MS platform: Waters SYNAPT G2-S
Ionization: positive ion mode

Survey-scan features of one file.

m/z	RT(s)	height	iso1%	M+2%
219.8962	168	1.5e2	-	-
234.8582	168	1.1e2	-	-
149.0233	168	3.4e2	-	-
247.8883	169	2.9e2	-	-
230.8875	169	2.4e2	-	-
191.9312	169	2.1e2	-	-
290.8572	169	1.6e2	-	-
309.9331	169	1.3e2	-	-
255.8759	169	1.2e2	-	-
116.9267	169	1.1e2	-	-
258.8794	169	6.6e1	-	-
185.8906	170	2.1e2	-	-
131.9284	170	1.0e2	-	-
144.9814	170	7.2e1	-	-
110.9600	170	2.0e2	-	-
98.9831	170	1.8e2	-	-
195.9214	170	1.2e2	-	-
194.1157	171	4.0e2	-	-
169.9023	171	2.5e2	-	-
246.8604	171	1.7e2	-	-
429.2327	171	1.7e2	-	-
187.1226	171	1.5e2	-	-
317.0458	171	1.4e2	-	-
161.0932	171	1.4e2	-	-
150.9126	171	1.3e2	-	-
202.8930	171	9.4e1	-	-
173.0769	172	7.7e2	-	-
348.8848	172	1.0e2	-	-
275.8776	172	2.3e2	-	-
188.9357	172	1.1e2	-	-
247.8828	173	2.4e2	-	-
214.9146	173	2.0e2	-	-
122.0953	173	1.5e2	-	-
144.0797	173	1.2e2	-	-
328.8744	173	1.1e2	-	-
357.8401	173	8.7e1	-	-
97.0279	173	8.5e1	-	-
105.9516	173	7.7e1	-	-
230.8896	174	2.8e2	-	-
140.9582	174	2.0e2	-	-
177.8994	174	1.2e2	-	-
116.9766	174	1.0e2	-	-
288.2619	174	5.0e2	-	-
213.8914	174	1.3e2	-	-
233.0970	174	1.2e2	-	-
138.9886	174	1.1e2	-	-
156.0757	174	1.1e2	-	-
293.8519	174	6.9e1	-	-
117.9332	175	5.1e2	-	-
192.9282	175	2.5e2	-	-
219.8961	175	2.0e2	-	-
270.8871	175	1.9e2	-	-
156.9597	176	5.2e2	-	-
71.9286	176	2.2e2	-	-
220.8744	176	9.8e1	-	-
112.9657	176	9.6e1	-	-
138.9628	176	2.6e2	-	-
210.9313	176	2.0e2	-	-
234.8610	176	1.6e2	-	-
179.9890	176	1.2e2	-	-
245.8903	176	1.1e2	-	-
93.9735	176	7.8e1	-	-
177.9472	177	3.6e2	-	-
191.9305	177	2.6e2	-	-
188.9369	177	2.4e2	-	-
258.8837	177	2.3e2	-	-
178.1217	177	2.0e2	-	-
173.9295	177	1.1e2	-	-
295.8352	177	1.0e2	-	-
195.9282	178	1.9e2	-	-
169.9047	179	3.2e2	-	-
275.8859	179	2.8e2	-	-
237.0504	179	2.6e2	-	-
301.0726	179	2.6e2	-	-
326.2982	179	1.4e2	-	-
96.9721	179	1.2e2	-	-
186.9550	179	1.2e2	-	-
273.8904	179	1.1e2	-	-
457.1265	180	5.4e2	-	-
151.9211	180	4.3e2	-	-
325.2904	180	3.5e2	-	-
199.1784	180	2.3e2	-	-
414.2640	180	1.8e2	-	-
145.0333	180	1.5e2	-	-
246.8586	180	1.4e2	-	-
220.8697	180	1.3e2	-	-
269.9074	180	1.3e2	-	-
178.9068	180	8.3e1	-	-
130.0641	181	2.3e2	-	-
187.1245	181	2.1e2	-	-
140.9598	181	2.1e2	-	-
247.8884	181	1.8e2	-	-
125.1066	181	1.1e2	-	-
220.9223	181	6.7e1	-	-
373.3490	182	7.0e2	-	-
100.9560	182	2.7e2	-	-
193.9157	182	1.9e2	-	-
237.9382	182	1.4e2	-	-
177.9570	182	1.4e2	-	-
117.9342	183	4.2e2	-	-
277.5976	183	4.2e2	-	-
262.8555	183	2.8e2	-	-
196.9127	183	2.3e2	-	-
281.0937	183	1.5e2	-	-
130.0491	183	6.7e2	-	-
140.0670	184	3.8e2	-	-
115.0861	184	3.5e2	-	-
223.9049	184	3.5e2	-	-
241.8819	184	2.9e2	-	-
177.1251	184	1.7e2	-	-
234.8568	184	1.0e2	-	-
135.0429	185	3.6e2	-	-
217.8574	185	1.2e2	-	-
275.8855	187	3.1e2	-	-
199.1796	187	8.5e1	-	-
133.9255	187	7.2e1	-	-
145.9285	188	3.4e2	-	-
413.2620	188	3.0e2	-	-
157.8970	188	1.2e2	-	-
89.0591	188	9.9e1	-	-
281.8423	188	3.0e2	-	-
233.0767	188	2.8e2	-	-
213.9219	188	1.4e2	-	-
97.9614	188	1.4e2	-	-
208.9431	189	3.7e2	-	-
187.0935	189	3.7e2	-	-
172.9751	189	1.0e2	-	-
116.9269	189	8.9e1	-	-
147.1319	191	5.1e2	-	-
268.9077	191	4.8e2	-	-
118.9198	191	2.4e2	-	-
112.1117	191	1.5e2	-	-
259.1136	191	1.3e2	-	-
303.8821	191	1.2e2	-	-
101.9642	191	1.2e2	-	-
74.9365	191	8.3e1	-	-
191.9382	192	5.7e2	-	-
349.2918	192	5.1e2	-	-
156.0409	192	4.3e2	-	-
201.9541	192	2.9e2	-	-
100.9570	192	2.6e2	-	-
195.1189	192	1.7e2	-	-
134.9415	192	1.4e2	-	-
218.8621	192	1.1e2	-	-
156.9609	193	3.8e2	-	-
156.0756	193	2.5e2	-	-
217.8583	193	2.0e2	-	-
213.8819	193	9.6e1	-	-
218.9260	194	6.8e2	-	-
307.8563	194	4.7e2	-	-
201.0713	194	4.7e2	-	-
156.0419	194	4.4e2	-	-
290.8565	194	2.6e2	-	-
166.9594	194	2.3e2	-	-
196.9103	194	2.2e2	-	-
138.9705	194	2.1e2	-	-
172.8607	194	1.6e2	-	-
124.9539	194	1.2e2	-	-
209.9789	194	1.2e2	-	-
309.9369	194	1.1e2	-	-
219.0535	195	2.5e2	-	-
170.0929	195	2.0e2	-	-
197.9032	195	1.8e2	-	-
87.9445	195	1.0e2	-	-
137.9636	196	2.0e2	-	-
157.8961	196	1.3e2	-	-
195.9274	196	1.1e2	-	-
193.1318	198	4.0e2	-	-
393.0412	198	3.7e2	33	-
136.1111	198	2.8e2	-	-
325.0520	198	1.2e2	-	-
274.9826	198	9.9e1	-	-
179.0329	199	6.0e2	-	-
371.0556	199	4.4e2	-	-
187.0923	199	3.5e2	-	-
646.2503	199	3.0e2	-	-
191.9339	199	2.9e2	-	-
353.0477	199	2.4e2	-	-
234.8615	199	2.3e2	-	-
281.8396	199	2.0e2	-	-
343.0616	199	1.7e2	-	-
161.0945	199	1.5e2	-	-
97.9605	199	1.4e2	-	-
409.0057	199	1.1e2	-	-
275.9699	199	2.2e2	-	-
180.1005	199	2.0e2	-	-
98.9835	199	1.3e2	-	-
230.9784	199	1.2e2	-	-
484.1985	200	5.7e2	-	-
163.0384	200	3.9e2	-	-
123.0425	200	3.5e2	-	-
182.9606	200	2.2e2	-	-
114.9675	200	2.1e2	-	-
138.9627	200	2.0e2	-	-
150.9128	200	1.8e2	-	-
250.8994	200	1.7e2	-	-
160.0959	200	1.3e2	-	-
142.0860	202	2.3e2	-	-
204.0999	202	1.4e2	-	-
173.0476	202	1.2e2	-	-
660.2446	203	5.1e2	-	-
247.8901	203	3.6e2	-	-
125.0591	203	1.4e2	-	-
277.1017	204	5.2e2	-	-
239.1467	204	3.6e2	-	-
135.0435	204	2.3e2	-	-
218.1071	204	1.9e2	-	-
177.1250	204	1.9e2	-	-
193.9141	204	1.3e2	-	-
181.9839	204	1.2e2	-	-
246.8593	204	8.6e1	-	-
156.8887	205	2.2e2	-	-
303.8789	205	1.7e2	-	-
100.9312	205	9.6e1	-	-
177.8999	207	1.4e2	-	-
147.0429	208	4.7e2	-	-
275.8808	208	2.0e2	-	-
170.0963	208	9.6e1	-	-
104.0078	209	3.2e2	-	-
110.9596	209	1.4e2	-	-
658.1536	209	1.1e2	-	-
124.9634	209	1.1e2	-	-
307.8543	209	4.3e2	-	-
321.1491	209	4.2e2	-	-
572.2276	209	3.9e2	-	-
116.9750	209	9.8e1	-	-
114.9622	209	9.7e1	-	-
144.0795	210	6.4e2	-	-
157.0821	210	4.8e2	-	-
101.9647	210	1.6e2	-	-
112.0508	210	1.0e2	-	-
248.1276	212	1.5e2	-	-
185.9268	212	1.5e2	-	-
130.0637	212	1.4e2	-	-
341.3238	213	3.2e2	-	-
114.0906	213	2.2e2	-	-
102.0124	213	2.0e2	-	-
153.9097	213	1.9e2	-	-
296.9018	213	1.4e2	-	-
124.9552	213	1.3e2	-	-
297.8348	213	8.7e1	-	-
353.3246	213	7.1e2	-	-
225.1082	213	2.5e2	-	-
192.9289	213	2.1e2	-	-
429.2362	213	1.7e2	-	-
140.9593	213	1.6e2	-	-
131.9672	213	1.6e2	-	-
133.9101	213	1.5e2	-	-
302.0756	213	1.3e2	-	-
371.0556	213	1.2e2	-	-
220.8824	213	8.3e1	-	-
243.8816	213	7.7e1	-	-
290.1480	214	6.8e2	-	-
145.0269	214	5.3e2	-	-
215.0869	214	4.3e2	-	-
307.8577	214	3.0e2	-	-
114.9704	214	2.0e2	-	-
149.0590	214	1.7e2	-	-
193.9169	214	1.6e2	-	-
155.1522	214	8.6e1	-	-
179.0630	218	2.0e2	-	-
247.8831	218	1.5e2	-	-
141.9335	218	1.1e2	-	-
156.9612	219	2.7e2	-	-
96.9713	219	1.7e2	-	-
245.8917	219	9.7e1	-	-
231.1190	219	6.8e2	-	-
178.1220	219	1.6e2	-	-
197.9160	219	1.0e2	-	-
191.9391	220	4.5e2	-	-
274.9851	220	3.6e2	-	-
437.0359	220	3.4e2	-	-
117.0335	220	3.4e2	-	-
149.0212	220	2.7e2	-	-
225.1061	220	1.6e2	-	-
199.1793	220	1.6e2	-	-
173.9280	220	8.4e1	-	-
187.0930	220	8.4e1	-	-
145.0270	222	5.8e2	-	-
135.0430	222	4.3e2	-	-
365.3216	222	4.3e2	-	-
413.2625	222	3.0e2	-	-
330.3271	222	2.7e2	-	-
177.9574	222	1.5e2	-	-
128.9704	222	1.4e2	-	-
129.1368	222	1.3e2	-	-
193.9321	222	1.2e2	-	-
124.9898	222	8.1e1	-	-
279.8622	223	3.3e2	-	-
217.8572	223	2.4e2	-	-
150.1256	223	1.6e2	-	-
177.1254	223	1.4e2	-	-
166.9567	224	1.4e2	-	-
108.9611	224	1.2e2	-	-
392.8118	224	1.2e2	-	-
101.9396	224	1.2e2	-	-
281.0980	224	1.2e2	-	-
137.0587	224	1.1e2	-	-
156.0760	225	2.0e2	-	-
303.8805	225	1.3e2	-	-
195.9277	225	9.7e1	-	-
158.9600	226	7.1e2	-	-
349.0872	226	5.3e2	-	-
141.9572	226	4.6e2	-	-
150.9125	226	2.7e2	-	-
191.9332	226	2.5e2	-	-
186.0535	226	1.9e2	-	-
290.1478	227	5.8e2	-	-
306.1650	227	3.6e2	-	-
275.8862	227	2.9e2	-	-
219.0548	227	2.2e2	-	-
219.8957	228	1.9e2	-	-
329.1541	229	4.8e2	-	-
201.1081	229	3.9e2	-	-
97.9597	229	2.1e2	-	-
191.9300	229	1.9e2	-	-
177.9482	230	1.9e2	-	-
130.0640	230	1.6e2	-	-
172.8595	230	1.5e2	-	-
165.9221	230	7.8e1	-	-
231.1172	231	3.2e2	-	-
289.1240	231	2.5e2	-	-
257.0959	231	2.3e2	-	-
429.2374	231	1.6e2	-	-
179.0620	231	9.9e1	-	-
174.1833	232	3.8e2	-	-
375.3076	232	3.0e2	-	-
193.9284	232	2.1e2	-	-
213.8883	232	1.7e2	-	-
234.8607	232	1.7e2	-	-
245.1340	233	4.6e2	-	-
259.1137	233	3.1e2	-	-
154.9650	233	2.2e2	-	-
213.9208	233	1.4e2	-	-
414.2675	233	8.5e1	-	-
379.0967	235	6.6e2	-	-
261.1308	235	2.6e2	-	-
247.8893	235	2.5e2	-	-
118.9209	235	1.0e2	-	-
128.1422	236	8.2e1	-	-
409.1791	237	7.1e2	18	-
179.0320	237	4.7e2	-	-
151.9201	237	2.6e2	-	-
124.9562	237	1.7e2	-	-
193.9155	237	1.5e2	-	-
108.9611	237	1.0e2	-	-
309.0942	238	7.6e2	-	-
503.1090	238	7.5e2	61	-
413.0772	238	4.7e2	-	-
233.0662	238	2.6e2	-	-
250.9000	238	1.9e2	-	-
87.9438	238	1.4e2	-	-
161.0963	238	1.4e2	-	-
114.0896	238	9.2e1	-	-
149.0221	240	4.9e2	-	-
103.9553	240	1.7e2	-	-
96.9707	240	1.1e2	-	-
215.0866	240	1.1e2	-	-
305.1535	240	8.0e1	-	-
199.1500	242	3.6e2	-	-
262.8544	242	3.4e2	-	-
231.0980	242	3.2e2	-	-
229.1045	242	3.1e2	-	-
919.2460	242	2.1e2	-	-
178.1223	242	1.7e2	-	-
225.9110	242	9.2e1	-	-
511.2676	243	3.1e2	-	-
920.2438	243	2.0e2	-	-
231.0885	243	2.0e2	-	-
74.9370	245	1.2e2	-	-
192.9297	245	1.2e2	-	-
415.2469	246	7.4e2	-	-
150.1267	246	4.2e2	-	-
102.9535	246	1.2e2	-	-
275.1436	247	3.0e2	-	-
138.9716	247	1.6e2	-	-
331.0788	248	4.4e2	-	-
655.1812	248	3.0e2	-	-
201.8873	248	2.6e2	-	-
156.0782	248	2.0e2	-	-
241.8837	248	1.7e2	-	-
118.0848	250	3.5e2	-	-
496.1148	250	2.8e2	-	-
245.8919	250	2.0e2	-	-
182.9601	250	1.8e2	-	-
756.4378	250	1.4e2	-	-
495.1414	251	6.1e2	-	-
511.1184	251	4.5e2	-	-
989.2276	251	4.3e2	54	-
526.0710	251	3.6e2	-	-
217.8582	251	2.3e2	-	-
197.9065	251	2.0e2	-	-
771.1954	251	1.9e2	-	-
112.9651	251	1.3e2	-	-
99.9690	253	3.2e2	-	-
172.1099	253	3.0e2	-	-
503.1036	253	2.5e2	-	-
213.1092	253	2.3e2	-	-
119.0483	253	2.0e2	-	-
335.0724	254	5.6e2	-	-
